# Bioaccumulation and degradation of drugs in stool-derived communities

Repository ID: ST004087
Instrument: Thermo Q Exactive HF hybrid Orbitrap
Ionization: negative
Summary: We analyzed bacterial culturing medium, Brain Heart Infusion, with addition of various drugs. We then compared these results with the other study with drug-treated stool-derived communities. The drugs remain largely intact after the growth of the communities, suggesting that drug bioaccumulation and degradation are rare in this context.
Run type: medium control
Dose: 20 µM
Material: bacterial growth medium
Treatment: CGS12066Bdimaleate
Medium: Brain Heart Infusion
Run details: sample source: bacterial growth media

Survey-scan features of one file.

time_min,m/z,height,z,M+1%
2.88,276.139,4.2e5,-,-
2.88,373.192,4.1e5,-,-
2.88,173.926,3.4e5,-,-
2.88,167.997,3.3e5,-,-
2.88,396.189,2.9e5,-,-
2.88,373.221,2.6e5,-,-
2.88,190.928,1.6e5,-,-
2.88,557.258,1.5e5,-,-
2.88,418.166,1.4e5,-,-
2.88,490.216,1.4e5,-,-
2.88,412.257,1.4e5,-,-
2.88,547.200,1.0e6,-,-
2.88,433.194,8.9e5,-,-
2.88,323.029,7.8e5,-,-
2.88,304.115,6.9e5,-,-
2.88,419.179,4.7e5,-,-
2.88,329.147,4.2e5,-,-
2.88,460.205,3.9e5,-,-
2.88,447.174,2.0e5,-,-
2.88,487.216,2.0e5,-,-
2.88,400.232,1.9e5,-,-
2.88,453.211,1.8e5,-,-
2.88,416.252,1.8e5,-,-
2.88,114.055,1.6e5,-,-
2.88,381.189,1.4e5,-,-
2.89,253.131,7.8e5,-,-
2.89,473.091,6.4e5,-,-
2.89,178.072,5.8e5,-,-
2.89,544.226,4.7e5,-,-
2.89,677.338,4.0e5,1,44
2.89,343.162,3.4e5,-,-
2.89,206.066,3.2e5,-,-
2.89,375.152,2.6e5,-,-
2.89,348.142,2.5e5,-,-
2.89,547.289,2.3e5,-,-
2.89,336.168,2.1e5,-,-
2.89,191.039,1.6e5,-,-
2.90,246.110,8.3e5,-,-
2.90,115.003,8.3e5,-,-
2.90,161.056,8.0e5,-,-
2.90,537.063,5.8e5,-,-
2.90,114.019,4.9e5,-,-
2.90,405.071,3.6e5,-,-
2.90,85.028,3.1e5,-,-
2.90,236.023,2.7e5,-,-
2.90,543.690,2.6e5,-,-
2.90,218.067,2.3e5,-,-
2.90,543.243,1.7e5,-,-
2.90,329.195,1.6e5,-,-
2.90,185.056,3.6e5,-,-
2.90,371.157,3.6e5,-,-
2.90,133.027,3.1e5,-,-
2.90,301.044,2.9e5,-,-
2.90,166.965,2.2e5,-,-
2.90,229.156,1.7e5,-,-
2.90,310.152,1.3e5,-,-
2.91,96.972,1.3e6,-,-
2.91,96.965,1.2e6,-,-
2.91,191.066,1.1e6,-,-
2.91,196.950,1.1e6,-,-
2.91,483.294,9.5e5,1,24
2.91,342.143,6.2e5,-,-
2.91,202.083,5.7e5,-,-
2.91,294.928,5.7e5,-,-
2.91,420.022,5.5e5,-,-
2.91,373.065,3.9e5,-,-
2.91,197.895,3.8e5,-,-
2.91,308.162,3.8e5,-,-
2.91,178.940,3.6e5,-,-
2.91,257.114,3.3e5,-,-
2.91,559.238,3.3e5,-,-
2.91,210.962,3.2e5,-,-
2.91,204.015,3.2e5,-,-
2.91,370.150,2.2e5,-,-
2.91,178.884,2.0e5,-,-
2.91,80.963,2.0e5,-,-
2.91,170.990,1.3e5,-,-
2.92,98.973,1.4e6,-,-
2.92,322.045,1.2e6,-,-
2.92,96.972,1.1e6,-,-
2.92,443.632,5.1e5,2,29
2.92,158.925,5.0e5,-,-
2.92,257.126,3.8e5,-,-
2.92,264.147,3.8e5,-,-
2.92,401.108,3.4e5,-,-
2.92,331.055,2.6e5,-,-
2.92,97.973,2.6e5,-,-
2.92,272.089,2.5e5,-,-
2.92,412.113,2.5e5,-,-
2.92,355.103,2.2e5,-,-
2.92,314.906,1.8e5,-,-
2.92,443.192,1.8e5,-,-
2.92,277.033,1.7e5,-,-
2.92,412.883,1.7e5,-,-
2.92,303.131,7.6e5,-,-
2.92,301.188,3.7e5,-,-
2.92,164.956,3.3e5,-,-
2.92,216.928,3.0e5,-,-
2.92,238.002,2.9e5,-,-
2.92,112.936,2.7e5,-,-
2.92,96.701,2.4e5,-,-
2.92,97.238,2.4e5,-,-
2.92,358.066,2.1e5,-,-
2.92,401.216,1.9e5,-,-
2.92,406.075,1.8e5,-,-
2.92,152.002,1.5e5,-,-
2.93,460.028,5.3e5,-,-
2.93,199.001,3.7e5,-,-
2.93,330.071,2.3e5,-,-
2.93,376.136,2.3e5,-,-
2.93,364.065,2.2e5,-,-
2.94,274.105,1.4e6,1,11
2.94,369.058,1.0e6,-,-
2.94,383.059,8.3e5,-,-
2.94,300.049,5.4e5,-,-
2.94,433.158,5.2e5,-,-
2.94,297.083,3.0e5,-,-
2.94,404.131,2.7e5,-,-
2.94,479.146,2.0e5,-,-
2.94,332.110,1.9e5,-,-
2.94,270.157,1.7e5,-,-
2.95,445.193,1.4e6,-,-
2.95,190.072,6.5e5,-,-
2.95,673.270,6.4e5,-,-
2.95,268.055,5.3e5,-,-
2.95,444.246,5.3e5,1,25
2.95,328.174,5.3e5,-,-
2.95,420.174,4.5e5,-,-
2.95,362.121,4.4e5,-,-
2.95,293.099,2.9e5,-,-
2.95,393.222,1.5e6,-,-
2.95,188.067,1.5e6,-,-
2.95,309.132,1.4e6,-,-
2.95,174.101,1.4e6,-,-
2.95,246.073,1.3e6,1,8
2.95,308.099,1.3e6,1,16
2.95,259.105,1.2e6,-,-
2.95,266.088,1.1e6,1,11
2.95,242.151,1.0e6,-,-
2.95,156.077,1.0e6,-,-
2.95,345.214,9.9e5,-,-
2.95,180.148,8.4e5,-,-
2.95,567.334,8.0e5,-,-
2.95,155.059,7.9e5,-,-
2.95,619.305,7.9e5,-,-
2.95,195.051,7.7e5,-,-
2.95,93.045,5.4e5,-,-
2.95,359.194,4.5e5,-,-
2.95,376.101,4.5e5,-,-
2.95,250.093,4.3e5,-,-
2.95,387.152,4.1e5,-,-
2.95,423.163,3.8e5,2,36
2.95,61.987,3.1e5,-,-
2.95,137.035,3.1e5,-,-
2.95,165.040,3.1e5,-,-
2.95,455.263,2.7e5,-,-
2.95,430.231,2.7e5,-,-
2.95,251.115,2.6e5,-,-
2.95,262.104,2.5e5,-,-
2.95,351.141,2.4e5,-,-
2.95,673.318,2.3e5,-,-
2.95,110.071,2.2e5,-,-
2.95,531.279,1.9e5,-,-
2.95,501.269,1.8e5,-,-
2.95,132.923,1.7e5,-,-
2.95,108.056,1.5e5,-,-
2.96,373.209,1.3e6,1,20
2.96,292.115,8.5e5,-,-
2.96,68.995,7.9e5,-,-
2.96,280.104,6.1e5,-,-
2.96,100.933,6.0e5,-,-
2.96,289.116,5.6e5,-,-
2.96,239.115,5.5e5,-,-
2.96,320.110,5.3e5,-,-
2.96,472.205,4.9e5,-,-
2.96,236.077,4.8e5,-,-
2.96,358.210,4.2e5,-,-
2.96,372.225,4.1e5,-,-
2.96,505.179,4.0e5,-,-
2.96,367.136,3.6e5,-,-
2.96,379.136,3.1e5,-,-
2.96,340.163,2.6e5,-,-
2.96,146.095,2.5e5,-,-
2.96,296.136,2.4e5,-,-
2.96,402.236,2.3e5,-,-
2.96,313.188,2.1e5,-,-
2.96,332.032,2.1e5,-,-
2.96,375.152,2.1e5,-,-
2.96,420.236,2.0e5,-,-
2.96,429.247,1.8e5,-,-
2.96,473.273,1.6e5,-,-
2.96,370.210,1.6e5,-,-
2.96,432.247,1.5e5,-,-
2.96,315.131,1.5e5,-,-
2.96,439.195,1.3e5,-,-
2.97,243.062,1.3e6,-,-
2.97,211.083,1.3e6,1,8
2.97,215.067,1.0e6,-,-
2.97,171.041,9.5e5,-,-
2.97,287.173,8.9e5,-,-
2.97,116.928,8.6e5,-,-
2.97,290.099,7.7e5,-,-
2.97,388.148,7.5e5,-,-
2.97,162.040,6.2e5,-,-
2.97,153.148,5.9e5,-,-
2.97,406.220,5.3e5,-,-
2.97,492.295,5.0e5,-,-
2.97,189.051,4.7e5,-,-
2.97,331.126,4.0e5,-,-
2.97,361.137,3.8e5,-,-
2.97,460.241,3.7e5,-,-
2.97,317.183,3.3e5,-,-
2.97,382.174,3.1e5,-,-
2.97,516.279,3.1e5,-,-
2.97,326.147,2.7e5,-,-
2.97,305.018,2.7e5,-,-
2.97,276.084,2.6e5,-,-
2.97,391.147,2.5e5,-,-
2.97,485.201,2.5e5,-,-
2.97,388.221,2.2e5,-,-
2.97,248.089,2.1e5,-,-
2.97,425.180,2.0e5,-,-
2.97,444.174,2.0e5,-,-
2.97,220.082,1.6e5,-,-
2.97,432.174,1.5e5,-,-
2.97,531.206,1.4e5,-,-
2.97,394.147,1.3e5,-,-
2.97,244.141,1.3e6,1,10
2.97,337.126,5.9e5,-,-
2.97,460.224,5.2e5,1,35
2.97,497.102,4.2e5,-,-
2.97,317.110,3.0e5,-,-
2.97,245.089,2.7e5,-,-
2.97,357.104,2.7e5,-,-
2.97,318.094,2.3e5,-,-
2.97,814.795,1.8e5,2,87
2.97,395.131,1.6e5,-,-
2.97,390.116,1.5e5,-,-
2.97,479.200,1.4e5,-,-
2.98,283.105,1.4e6,1,13
2.98,491.163,9.3e5,-,-
2.98,365.120,2.9e5,-,-
2.98,316.115,2.5e5,-,-
2.98,312.132,2.0e5,-,-
2.98,306.094,1.5e5,-,-
2.98,418.158,1.4e5,-,-
2.99,282.121,1.1e6,1,12
2.99,348.105,6.9e5,1,14
2.99,519.158,4.3e5,-,-
2.99,242.078,2.5e5,-,-
3.00,294.083,1.1e6,1,12
3.00,245.126,8.7e5,1,10
3.00,274.152,7.7e5,1,9
3.00,345.178,4.9e5,-,-
3.00,229.046,4.3e5,-,-
3.00,532.238,3.2e5,-,-
3.00,217.119,3.2e5,-,-
3.00,462.185,3.1e5,-,-
3.00,490.179,2.3e5,-,-
3.00,681.178,1.9e5,-,-
3.00,540.172,1.8e5,-,-
3.00,520.750,1.7e5,2,51
3.00,373.185,1.3e5,-,-
3.00,422.088,1.3e5,-,-
3.00,201.051,6.4e5,-,-
3.00,317.147,4.5e5,1,15
3.00,404.143,3.4e5,-,-
3.00,191.009,3.3e5,-,-
3.00,224.067,3.3e5,-,-
3.00,374.132,3.2e5,1,11
3.00,347.121,2.9e5,-,-
3.00,336.043,1.7e5,-,-
3.00,704.239,1.7e5,-,-
3.00,224.023,1.3e5,-,-
3.01,302.147,7.8e5,-,-
3.01,230.126,7.1e5,1,13
3.01,521.739,2.7e5,2,57
3.01,304.526,2.7e5,-,-
3.01,660.809,2.6e5,2,79
3.01,361.045,2.5e5,-,-
3.01,386.278,1.8e5,-,-
3.01,473.092,1.5e5,-,-
3.01,487.252,1.5e5,-,-
3.01,610.060,1.5e5,-,-
3.01,414.284,1.4e5,-,-
3.02,269.089,7.0e5,1,13
3.02,335.157,6.4e5,1,10
3.02,268.105,4.1e5,-,-
3.02,303.167,2.4e5,-,-
3.02,161.093,2.4e5,-,-
3.02,652.344,2.2e5,1,39
3.02,228.062,1.9e5,-,-
3.02,650.066,1.4e5,-,-
3.02,301.163,6.3e5,1,17
3.02,273.157,5.8e5,-,-
3.02,260.137,5.5e5,-,-
3.02,324.529,5.0e5,-,-
3.02,203.103,3.7e5,-,-
3.02,359.169,1.9e5,-,-
3.02,620.218,1.7e5,-,-
3.02,477.148,1.7e5,-,-
3.02,513.124,1.6e5,-,-
3.02,403.183,1.3e5,-,-
3.03,116.071,1.1e6,-,-
3.03,190.974,6.7e5,-,-
3.03,395.241,5.0e5,1,21
3.03,589.280,3.9e5,2,46
3.03,191.011,3.3e5,-,-
3.03,184.001,2.6e5,-,-
3.03,569.684,1.9e5,2,41
3.03,616.295,1.8e5,-,-
3.03,405.127,1.8e5,1,18
3.03,487.211,1.7e5,2,43
3.03,370.137,1.6e5,-,-
3.04,259.141,9.5e5,1,11
3.04,402.200,8.3e5,1,16
3.04,333.059,6.8e5,1,10
3.04,115.920,5.6e5,-,-
3.04,288.132,5.0e5,-,-
3.04,287.147,2.4e5,-,-
3.04,352.108,1.6e5,-,-
3.04,333.178,1.4e5,-,-
3.05,621.201,6.5e5,1,28
3.05,515.320,4.8e5,1,25
3.05,361.173,3.4e5,1,16
3.05,389.168,2.9e5,-,-
3.05,360.189,2.4e5,-,-
3.05,304.034,1.4e5,-,-
3.05,378.188,1.4e5,-,-
3.05,307.151,1.4e6,1,14
3.05,549.181,5.4e5,-,-
3.05,492.159,2.3e5,1,16
3.05,606.075,2.0e5,-,-
3.05,564.180,2.0e5,-,-
3.06,347.157,5.9e5,-,-
3.06,578.689,5.0e5,2,50
3.06,324.037,3.1e5,-,-
3.06,388.184,3.0e5,-,-
3.06,338.067,2.0e5,-,-
3.06,458.078,1.9e5,-,-
3.06,649.083,1.3e5,-,-
3.07,111.008,1.3e6,-,-
3.07,98.955,9.2e5,-,-
3.07,113.936,7.9e5,-,-
3.07,344.040,3.3e5,2,22
3.07,375.152,1.9e5,-,-
3.07,195.859,1.9e5,-,-
3.07,100.933,5.1e5,-,-
3.07,79.956,2.2e5,-,-
3.07,291.794,1.9e5,-,-
3.07,503.211,1.4e5,-,-
3.08,196.923,1.2e6,-,-
3.08,210.904,1.0e6,-,-
3.08,158.978,1.0e6,1,10
3.08,282.157,5.4e5,1,15
3.08,288.987,4.9e5,-,-
3.08,98.963,4.5e5,-,-
3.08,97.959,3.6e5,-,-
3.08,196.885,2.3e5,-,-
3.09,421.076,4.6e5,-,-
3.09,356.990,3.0e5,-,-
3.09,216.909,2.6e5,-,-
3.09,259.023,5.7e5,-,-
3.09,458.031,1.4e5,-,-
3.10,350.103,5.0e5,1,14
3.10,273.193,4.1e5,1,12
3.10,301.199,3.2e5,1,13
3.10,618.673,3.1e5,2,41
3.11,457.538,2.5e5,-,-
3.11,530.295,1.9e5,1,26
3.12,111.008,1.1e6,-,-
3.13,477.541,2.3e5,2,35
3.13,457.047,1.5e5,-,-
3.14,477.050,3.5e5,1,14
3.15,96.969,1.5e6,-,-
3.15,111.008,1.4e6,-,-
3.15,497.052,2.1e5,2,32
3.15,112.962,1.3e5,-,-
3.16,191.011,3.0e5,-,-
3.17,158.978,3.6e5,-,-
3.17,496.562,1.6e5,1,30
3.17,191.067,7.6e5,-,-
3.17,113.006,1.3e5,-,-
3.18,111.008,1.5e6,-,-
3.18,89.024,5.1e5,-,-
3.18,191.029,2.9e5,-,-
3.18,68.995,7.2e5,-,-
3.18,191.027,3.8e5,-,-
3.19,87.008,3.5e5,1,7
3.19,191.064,3.3e5,-,-
3.19,96.969,1.6e6,-,-
3.19,116.928,9.3e5,-,-
3.19,190.969,6.0e5,1,8
3.20,187.941,2.5e5,-,-
3.21,146.938,6.6e5,-,-
3.21,118.050,6.2e5,-,-
3.21,190.972,6.0e5,1,7
3.21,96.959,4.3e5,-,-
3.21,87.008,2.5e5,-,-
3.22,231.932,1.3e6,-,-
